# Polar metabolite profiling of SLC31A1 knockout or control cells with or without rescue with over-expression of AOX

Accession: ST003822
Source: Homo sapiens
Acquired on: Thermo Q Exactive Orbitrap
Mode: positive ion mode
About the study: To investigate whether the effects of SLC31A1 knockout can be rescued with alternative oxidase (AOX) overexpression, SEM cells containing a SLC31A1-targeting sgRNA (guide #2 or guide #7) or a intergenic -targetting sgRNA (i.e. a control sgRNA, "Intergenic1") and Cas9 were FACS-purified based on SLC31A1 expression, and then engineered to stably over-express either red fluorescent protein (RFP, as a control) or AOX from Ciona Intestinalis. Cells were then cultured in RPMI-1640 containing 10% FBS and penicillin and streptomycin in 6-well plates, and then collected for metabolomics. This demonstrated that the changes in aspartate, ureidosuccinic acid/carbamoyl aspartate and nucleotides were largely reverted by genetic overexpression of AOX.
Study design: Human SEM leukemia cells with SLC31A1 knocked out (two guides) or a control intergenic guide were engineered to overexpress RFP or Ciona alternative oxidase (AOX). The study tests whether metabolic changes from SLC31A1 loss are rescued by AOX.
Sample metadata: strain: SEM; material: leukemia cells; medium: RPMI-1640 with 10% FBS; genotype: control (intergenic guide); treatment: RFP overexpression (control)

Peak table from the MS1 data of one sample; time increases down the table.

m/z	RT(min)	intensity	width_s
360.091	7.83	5.1e4	17
142.123	7.83	4.8e4	20
228.035	7.83	4.6e4	6
157.134	7.83	3.6e4	12
788.608	7.83	3.6e4	23
155.045	7.85	2.6e5	22
354.083	7.85	2.5e5	9
370.042	7.85	1.2e5	9
403.097	7.85	1.0e5	38
361.054	7.85	9.9e4	7
334.112	7.85	9.7e4	47
121.040	7.85	8.4e4	9
353.087	7.85	5.4e4	8
377.070	7.85	4.6e4	29
182.033	7.85	4.3e4	17
115.050	7.85	4.1e4	36
196.061	7.88	1.2e5	30
216.050	7.88	1.2e5	30
356.098	7.88	9.7e4	9
347.017	7.88	6.8e4	13
147.022	7.88	6.7e4	27
294.117	7.88	5.5e4	29
760.576	7.88	5.0e4	54
127.050	7.88	4.0e4	33
331.043	7.90	3.5e5	13
385.127	7.90	2.4e5	18
325.092	7.90	1.2e5	12
144.066	7.90	1.1e5	77
203.055	7.90	1.0e5	19
154.044	7.90	1.0e5	15
330.047	7.90	1.0e5	10
151.029	7.90	9.5e4	32
347.003	7.90	8.9e4	6
384.092	7.90	7.6e4	21
163.072	7.90	4.1e4	10
149.027	7.93	3.2e5	13
221.066	7.93	2.9e5	12
328.103	7.93	2.5e5	13
160.024	7.93	2.5e5	33
247.129	7.93	2.0e5	13
178.035	7.93	1.8e5	39
186.076	7.93	1.7e5	33
305.001	7.93	9.0e4	16
140.071	7.93	7.3e4	12
400.124	7.93	7.2e4	6
264.107	7.93	7.1e4	51
74.023	7.93	6.5e4	9
263.025	7.93	6.4e4	6
500.105	7.93	5.9e4	9
84.064	7.93	4.3e4	38
348.128	7.93	4.2e4	32
297.097	7.95	3.2e5	10
603.071	7.95	1.1e5	9
332.063	7.95	1.0e5	7
281.067	7.95	8.0e4	12
324.091	7.95	7.2e4	33
599.064	7.95	6.5e4	6
502.121	7.95	5.5e4	9
158.154	7.98	3.2e5	60
472.109	7.98	2.8e5	10
302.052	7.98	2.0e5	13
319.022	7.98	1.8e5	10
333.059	7.98	1.8e5	15
329.086	7.98	1.3e5	32
370.133	7.98	7.8e4	53
447.073	7.98	6.3e4	26
471.113	7.98	6.2e4	6
308.069	7.98	5.6e4	36
173.021	8.00	3.6e5	10
810.128	8.00	2.7e5	15
98.984	8.00	2.2e5	12
285.013	8.00	1.5e5	10
413.062	8.00	1.4e5	10
325.030	8.00	1.0e5	10
140.011	8.00	8.2e4	7
300.994	8.00	6.1e4	10
308.097	8.00	5.8e4	50
199.071	8.00	5.1e4	18
438.099	8.03	3.6e5	10
501.052	8.03	2.1e5	10
287.044	8.03	1.7e5	10
227.103	8.03	1.4e5	30
566.133	8.03	1.2e5	12
450.046	8.03	1.1e5	9
395.045	8.03	1.1e5	7
396.064	8.03	9.2e4	12
289.041	8.03	6.8e4	6
321.000	8.03	6.7e4	19
239.066	8.03	6.6e4	27
143.045	8.03	6.2e4	35
276.107	8.03	5.5e4	12
277.074	8.03	5.4e4	26
133.069	8.03	4.7e4	13
244.081	8.05	3.3e5	18
177.043	8.05	3.2e5	12
499.056	8.05	3.2e5	10
342.043	8.05	3.1e5	12
707.070	8.05	2.8e5	10
448.049	8.05	2.5e5	10
285.046	8.05	2.4e5	10
